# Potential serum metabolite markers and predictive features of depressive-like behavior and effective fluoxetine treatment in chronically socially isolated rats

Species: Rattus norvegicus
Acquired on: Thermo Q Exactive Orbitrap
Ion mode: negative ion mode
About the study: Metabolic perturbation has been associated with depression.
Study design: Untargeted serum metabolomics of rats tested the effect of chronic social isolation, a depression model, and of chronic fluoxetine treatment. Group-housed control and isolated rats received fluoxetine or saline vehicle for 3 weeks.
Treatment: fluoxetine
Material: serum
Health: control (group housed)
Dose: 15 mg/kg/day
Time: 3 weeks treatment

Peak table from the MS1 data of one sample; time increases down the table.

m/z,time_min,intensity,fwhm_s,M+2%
178.9498,20.07,9.6e4,39,-
188.9725,20.07,9.5e4,43,-
242.9435,20.07,7.0e4,46,-
263.0084,20.07,4.4e4,69,-
320.8862,20.07,4.3e4,46,-
208.9541,20.07,1.9e4,59,-
199.8874,20.07,1.0e4,69,-
118.9675,20.13,1.0e5,39,-
174.9649,20.13,3.4e4,33,-
174.9672,20.13,1.2e4,29,-
150.9551,20.13,1.0e4,29,-
218.9827,20.18,3.0e5,46,-
304.9139,20.18,1.0e5,29,-
348.9400,20.18,4.8e4,29,-
191.9471,20.18,3.0e4,39,-
174.9495,20.18,3.0e4,36,-
318.9296,20.18,9.8e3,23,-
388.8738,20.18,9.7e3,43,-
130.8763,20.18,9.6e3,141,-
306.9188,20.18,7.7e3,59,-
450.8436,20.18,7.6e3,13,-
224.9263,20.18,7.0e3,26,-
286.9696,20.23,4.6e4,52,-
372.9013,20.23,1.9e4,26,-
318.9069,20.23,1.9e4,52,-
310.9309,20.23,1.2e4,72,-
232.9983,20.23,8.9e3,39,-
166.9252,20.29,1.5e4,59,-
386.8945,20.29,8.8e3,85,-
172.9776,20.29,8.4e3,52,-
222.9756,20.29,7.7e3,29,-
504.9799,20.34,9.6e3,39,-
71.0139,20.40,9.0e4,131,-
197.0228,20.40,1.6e4,217,-
303.2328,20.40,1.0e4,43,-
185.0826,20.40,8.5e3,79,-
118.0061,20.40,7.7e3,36,-
332.9789,20.40,7.1e3,69,-
117.0570,20.45,1.1e5,66,-
174.8658,20.45,8.4e3,131,-
176.8441,20.45,7.9e3,270,-
91.0293,20.51,2.6e5,82,-
330.9958,20.51,2.9e4,85,-
125.0368,20.51,6.8e3,111,-
135.0771,20.56,2.3e4,359,-
89.0414,20.56,1.4e4,46,-
235.9727,20.56,1.4e4,59,-
89.0070,20.56,1.3e4,79,-
130.9587,20.56,7.8e3,108,-
163.0411,20.56,7.1e3,43,-
180.9245,20.62,7.8e3,20,-
119.0265,20.67,7.2e3,36,-
108.0467,20.73,1.4e4,164,-
132.0759,20.73,1.0e4,164,-
86.0253,20.73,9.5e3,247,-
186.9152,20.73,8.6e3,75,-
153.0316,20.73,7.5e3,33,-
75.0091,20.83,3.0e5,29,-
172.8309,20.83,2.5e4,30,-
80.9172,20.83,9.8e3,227,-
218.8916,20.83,9.7e3,36,-
630.8021,20.83,8.8e3,43,-
222.8917,20.83,6.9e3,20,-
101.0254,20.89,2.1e5,16,-
89.0471,20.89,7.6e4,36,-
170.8341,20.89,4.6e4,33,-
168.8372,20.89,3.4e4,30,-
91.0071,20.89,1.2e4,16,-
174.8299,20.89,1.1e4,26,-
268.9520,20.89,8.6e3,62,-
89.0354,20.94,4.4e4,13,-
466.9704,20.94,7.4e3,56,-
77.0156,21.00,1.1e4,23,-
141.0570,21.00,9.1e3,310,-
173.1190,21.00,7.4e3,134,-
386.8408,21.00,7.1e3,39,-
89.0025,21.05,6.8e4,26,-
114.0257,21.05,7.2e3,145,-
120.9025,21.11,8.0e4,217,-
129.9375,21.11,9.7e3,144,-
160.8430,21.16,4.5e5,75,-
126.9372,21.16,4.1e5,105,-
129.0570,21.16,4.1e5,79,-
75.0089,21.16,3.5e5,26,-
118.9054,21.16,2.5e5,49,-
116.9085,21.16,2.5e5,59,-
101.0254,21.16,2.2e5,30,-
86.0002,21.16,1.2e5,36,-
82.9464,21.16,2.1e4,613,-
170.9452,21.16,9.1e3,89,-
89.0362,21.22,2.9e4,16,-
103.9532,21.22,8.8e3,131,-
132.8691,21.27,4.1e5,53,-
75.0090,21.27,3.3e5,20,-
185.1190,21.27,1.3e4,98,-
173.1052,21.27,7.1e3,16,-
89.0471,21.33,7.2e4,26,-
229.9526,21.33,1.2e4,145,-
224.0415,21.33,1.0e4,46,-
89.0163,21.38,3.6e4,26,-
126.0209,21.38,2.8e4,30,-
89.0086,21.38,1.5e4,102,-
95.0257,21.38,1.0e4,293,-
88.9885,21.38,9.4e3,62,-
114.9354,21.38,7.9e3,56,-
229.9373,21.38,7.6e3,46,-
132.8692,21.44,3.2e5,16,-
115.0414,21.44,1.1e5,450,-
89.0185,21.44,4.5e4,13,-
100.0050,21.44,1.7e4,728,-
89.0424,21.44,1.7e4,85,-
148.9922,21.44,9.4e3,115,-
112.0054,21.44,8.8e3,102,-
118.9054,21.49,2.0e5,13,-
123.0294,21.55,1.1e4,210,-
148.9712,21.55,9.5e3,86,-
77.0156,21.60,9.4e3,33,-
402.8666,21.60,7.1e3,36,-
126.9372,21.66,4.2e5,46,-
75.0090,21.66,3.6e5,26,-
128.9343,21.66,2.8e5,72,-
117.0571,21.66,1.2e5,112,-
89.0472,21.66,7.7e4,29,-
89.0151,21.66,6.7e4,26,-
187.0427,21.66,4.4e4,95,-
159.8704,21.66,2.4e4,118,-
143.0724,21.66,2.4e4,313,-
94.9728,21.66,2.2e4,561,-
68.9957,21.66,1.1e4,59,-
368.9500,21.66,8.5e3,98,-
129.0570,21.71,4.3e5,30,-
86.0002,21.71,1.3e5,129,-
292.9866,21.71,1.8e4,56,-
180.8795,21.71,1.2e4,69,-
89.0336,21.76,3.4e4,46,-
89.0312,21.76,3.4e4,13,-
221.0127,21.76,1.7e4,85,-
186.0463,21.76,1.5e4,49,-
269.0253,21.76,1.3e4,122,-
161.0273,21.76,1.2e4,52,-
75.9666,21.76,6.8e3,49,-
160.8430,21.82,4.1e5,26,-
115.0162,21.82,2.4e4,574,-
129.0401,21.87,7.3e3,313,-
75.0090,21.93,3.3e5,13,-
115.0049,21.93,8.1e3,108,-
224.9997,21.98,2.7e4,112,-
337.0129,21.98,1.1e4,89,-
360.9740,21.98,1.0e4,69,-
129.0570,22.04,4.1e5,16,-
75.0089,22.04,3.5e5,10,-
145.0518,22.04,4.2e4,73,-
122.8996,22.04,1.1e4,49,-
303.2328,22.04,7.9e3,36,-
116.9085,22.09,2.4e5,56,-
118.9054,22.09,2.3e5,39,-
215.0335,22.09,1.0e4,49,-
126.9373,22.15,3.9e5,23,-
132.8693,22.15,3.4e5,17,-
94.0054,22.15,1.0e4,73,-
91.0293,22.20,2.5e5,50,-
77.0156,22.20,1.1e4,30,-
102.9345,22.26,2.5e4,23,-
68.0142,22.26,9.0e3,177,-
326.9245,22.26,8.5e3,16,-
168.8372,22.26,7.4e3,39,-
221.1551,22.26,7.0e3,149,-
192.9294,22.31,3.5e5,23,40
146.9245,22.31,1.8e5,23,-
90.9341,22.31,8.2e4,23,-
190.9504,22.31,4.3e4,23,-
92.9298,22.31,2.9e4,23,-
148.9400,22.31,1.8e4,20,-
206.9451,22.31,1.4e4,30,-
236.9552,22.31,1.1e4,23,-
150.9172,22.31,9.5e3,20,-
104.9301,22.31,7.7e3,13,-
208.9403,22.31,7.4e3,17,-
148.9198,22.37,6.3e4,23,-
89.0459,22.37,2.7e4,13,-
196.9224,22.37,2.2e4,30,-
338.8588,22.37,1.7e4,20,-
260.9161,22.37,1.6e4,23,-
302.9630,22.37,1.4e4,36,-
258.9367,22.37,1.3e4,23,-
234.9760,22.37,1.2e4,20,-
238.9501,22.37,1.2e4,30,-
336.8797,22.37,1.1e4,23,-
136.8957,22.37,8.8e3,33,-
122.0342,22.42,1.0e4,102,-
178.8428,22.48,1.0e4,17,-
78.9191,22.48,9.9e3,419,-
118.0605,22.48,9.6e3,152,-
236.1057,22.48,9.1e3,33,-
178.8160,22.53,7.3e3,53,-
160.8430,22.59,4.5e5,13,-
180.8795,22.59,8.0e3,20,-
162.8366,22.59,7.3e3,23,-
128.0462,22.64,2.2e4,548,-
112.0055,22.64,7.3e3,63,-
162.8437,22.70,7.6e3,33,-
214.8977,22.75,9.9e4,89,-
92.9755,22.75,5.5e4,738,-
89.0346,22.75,4.0e4,33,-
193.9273,22.75,1.8e4,20,-
254.8057,22.75,1.1e4,40,-
118.0061,22.75,8.2e3,56,-
149.9379,22.75,8.0e3,17,-
164.0728,22.75,6.9e3,33,-
176.9259,22.81,2.7e4,46,-
174.8658,22.81,1.8e4,33,-
190.9371,22.81,1.7e4,26,-
123.9032,22.81,1.7e4,30,-
278.9808,22.81,1.4e4,46,-
268.9521,22.81,1.4e4,56,-
237.9036,22.81,1.3e4,36,-
179.9248,22.81,1.2e4,40,-
77.0155,22.81,1.0e4,20,-
330.8068,22.81,9.9e3,33,-
178.8440,22.81,8.8e3,23,-
252.8089,22.81,7.9e3,73,-
188.8623,22.81,7.7e3,36,-
332.9790,22.81,7.4e3,202,-
214.8806,22.86,4.7e4,36,-
190.9200,22.86,2.3e4,23,-
186.9546,22.86,1.5e4,60,-
155.8981,22.86,9.0e3,30,-
239.9008,22.86,7.7e3,36,-
256.9552,22.86,7.0e3,30,-
170.8718,22.92,1.4e5,46,-
117.0571,22.92,1.0e5,30,-
71.0139,22.92,7.8e4,103,-
144.9444,22.92,7.6e4,36,-
334.8795,22.92,7.1e4,36,-
258.9157,22.92,6.7e4,36,-
234.9549,22.92,4.0e4,40,-
199.8875,22.92,4.0e4,26,-
240.9113,22.92,3.6e4,33,-
103.9213,22.92,2.7e4,26,-
334.8638,22.92,2.6e4,23,-
340.8354,22.92,2.6e4,30,-
182.8974,22.92,2.6e4,33,-
256.9368,22.92,2.5e4,73,-
402.8667,22.92,2.2e4,36,-
324.8506,22.92,2.0e4,33,-
100.9545,22.92,1.9e4,30,-
216.8774,22.92,1.7e4,36,-
251.9450,22.92,1.5e4,30,-
404.8459,22.92,1.5e4,30,-
98.9078,22.92,1.5e4,73,-
408.8230,22.92,1.5e4,36,-
326.8298,22.92,1.3e4,26,-
106.9448,22.92,1.3e4,36,-
146.9337,22.92,1.3e4,30,-
87.9261,22.92,1.2e4,33,-
482.7892,22.92,1.2e4,30,-
268.9349,22.92,1.1e4,23,-
190.9412,22.92,1.1e4,23,-
195.8951,22.92,1.1e4,20,-
220.8965,22.92,1.0e4,30,-
124.8925,22.92,1.0e4,40,-
322.8711,22.92,9.3e3,40,-
295.9709,22.92,9.0e3,43,-
351.8696,22.92,8.9e3,17,-
149.8883,22.92,8.0e3,40,-
186.8984,22.92,7.9e3,46,-
202.9494,22.92,7.9e3,17,-
241.8991,22.92,7.8e3,30,-
476.7766,22.92,7.7e3,13,-
132.8691,22.97,4.3e5,93,-
102.9499,22.97,3.5e5,33,-
178.9212,22.97,3.3e5,53,-
134.8662,22.97,3.1e5,511,-
188.9500,22.97,2.7e5,40,-
188.9339,22.97,2.0e5,33,-
126.8823,22.97,1.9e5,40,-
144.9605,22.97,1.6e5,40,-
336.8587,22.97,1.5e5,26,-
197.8905,22.97,1.3e5,26,-
128.8794,22.97,1.3e5,40,-
131.0726,22.97,1.2e5,205,-
180.9183,22.97,1.1e5,46,-
172.8686,22.97,9.2e4,40,-
180.9005,22.97,8.9e4,33,-
204.9446,22.97,8.3e4,33,-
123.9477,22.97,7.9e4,33,-
241.9164,22.97,6.7e4,40,-
191.9295,22.97,5.4e4,26,-
141.9136,22.97,4.6e4,30,-
141.8691,22.97,4.2e4,73,-
207.9191,22.97,4.1e4,30,-
224.9093,22.97,3.6e4,23,-
160.9553,22.97,3.4e4,30,-
147.9402,22.97,3.1e4,33,-
136.9110,22.97,3.0e4,33,-
122.8955,22.97,2.9e4,36,-
153.9010,22.97,2.7e4,26,-
143.8662,22.97,2.6e4,50,-
205.9399,22.97,2.3e4,36,-
129.9609,22.97,2.3e4,33,-
138.8613,22.97,2.2e4,254,-
206.9732,22.97,2.0e4,234,-
125.8744,22.97,1.9e4,56,-
193.8777,22.97,1.9e4,36,-
332.9001,22.97,1.7e4,40,-
308.8634,22.97,1.7e4,23,-
480.8095,22.97,1.7e4,23,-
224.9264,22.97,1.4e4,40,-
143.9107,22.97,1.4e4,30,-
138.9080,22.97,1.3e4,23,-
201.9273,22.97,1.1e4,36,-
105.9371,22.97,1.1e4,33,-
376.8124,22.97,1.1e4,30,-
168.8765,22.97,1.0e4,56,-
163.9299,22.97,9.7e3,26,-
163.8738,22.97,9.5e3,70,-
169.0879,22.97,9.2e3,333,-
262.8371,22.97,8.2e3,20,-
186.9237,22.97,7.5e3,70,-
119.0264,22.97,7.1e3,63,-
181.9314,22.97,6.8e3,60,-
126.9374,23.03,2.8e5,27,-
386.8412,23.03,4.4e4,30,-
243.9131,23.03,2.6e4,36,-
130.8763,23.03,1.9e4,46,-
320.8861,23.03,1.8e4,36,-
302.9419,23.03,1.8e4,53,-
400.8873,23.03,1.7e4,30,-
104.9292,23.03,1.5e4,26,-
124.8869,23.03,1.4e4,33,-
178.9786,23.03,1.4e4,122,-
77.0153,23.03,1.4e4,20,-
430.8671,23.03,1.2e4,33,-
142.9651,23.03,1.2e4,50,-
472.8332,23.03,1.2e4,33,-
127.8715,23.03,9.9e3,56,-
350.8742,23.03,9.4e3,33,-
163.0411,23.03,8.9e3,113,-
212.8819,23.03,8.1e3,66,-
179.9214,23.03,7.4e3,20,-
202.9656,23.03,6.9e3,33,-
159.8878,23.03,6.8e3,20,-
326.9033,23.08,1.8e4,76,-
470.8537,23.08,1.5e4,46,-
332.8842,23.08,9.3e3,20,-
478.8296,23.08,8.5e3,26,-
110.0010,23.08,8.3e3,119,-
248.8872,23.08,7.4e3,63,-
468.8751,23.08,6.8e3,23,-
89.0475,23.14,6.9e4,50,-
89.0031,23.14,6.8e4,10,-
328.8271,23.14,7.5e3,33,-
189.9368,23.14,7.0e3,40,-
94.9815,23.14,6.8e3,20,-
232.9757,23.19,4.5e4,46,-
324.9239,23.19,2.2e4,106,-
300.9627,23.19,1.7e4,83,-
116.0447,23.19,7.0e3,63,-
75.0090,23.25,3.4e5,79,-
216.8945,23.25,6.0e4,79,-
95.0257,23.25,1.1e4,195,-
218.8915,23.25,9.6e3,53,-
187.1346,23.25,7.2e3,30,-
116.9085,23.31,2.0e5,46,-
120.9025,23.31,7.0e4,66,-
145.0518,23.31,3.9e4,13,-
103.9530,23.31,1.0e4,46,-
390.9947,23.31,7.0e3,27,-
89.0478,23.41,6.4e4,23,-
94.0054,23.41,8.7e3,30,-
89.0426,23.47,1.9e4,20,-
304.0253,23.47,1.0e4,159,-
238.9500,23.47,9.3e3,66,-
73.9707,23.53,7.5e4,136,-
129.9375,23.53,9.4e3,79,-
226.0653,23.53,9.2e3,142,-
175.0062,23.53,8.3e3,83,-
80.9172,23.53,7.6e3,93,-
129.0570,23.58,4.4e5,36,-
89.0224,23.58,3.1e5,66,-
118.9054,23.58,2.3e5,53,-
91.0293,23.58,2.3e5,43,-
117.0571,23.58,1.1e5,268,-
89.0025,23.58,7.9e4,36,-
316.9477,23.58,1.3e4,30,-
368.9499,23.58,1.2e4,218,-
149.0465,23.58,8.4e3,46,-
121.9145,23.58,7.8e3,73,-
187.8430,23.58,7.6e3,46,-
139.0048,23.58,7.3e3,76,-
126.9372,23.64,4.5e5,50,-
75.0090,23.64,3.6e5,23,-
116.9085,23.64,2.5e5,53,-
101.0254,23.64,2.0e5,73,-
90.0196,23.64,3.4e4,838,-
346.9681,23.64,1.2e4,113,-
265.1477,23.64,8.7e3,148,-
185.0130,23.64,8.0e3,175,-
89.0472,23.69,6.7e4,43,-
89.0158,23.69,4.3e4,33,-
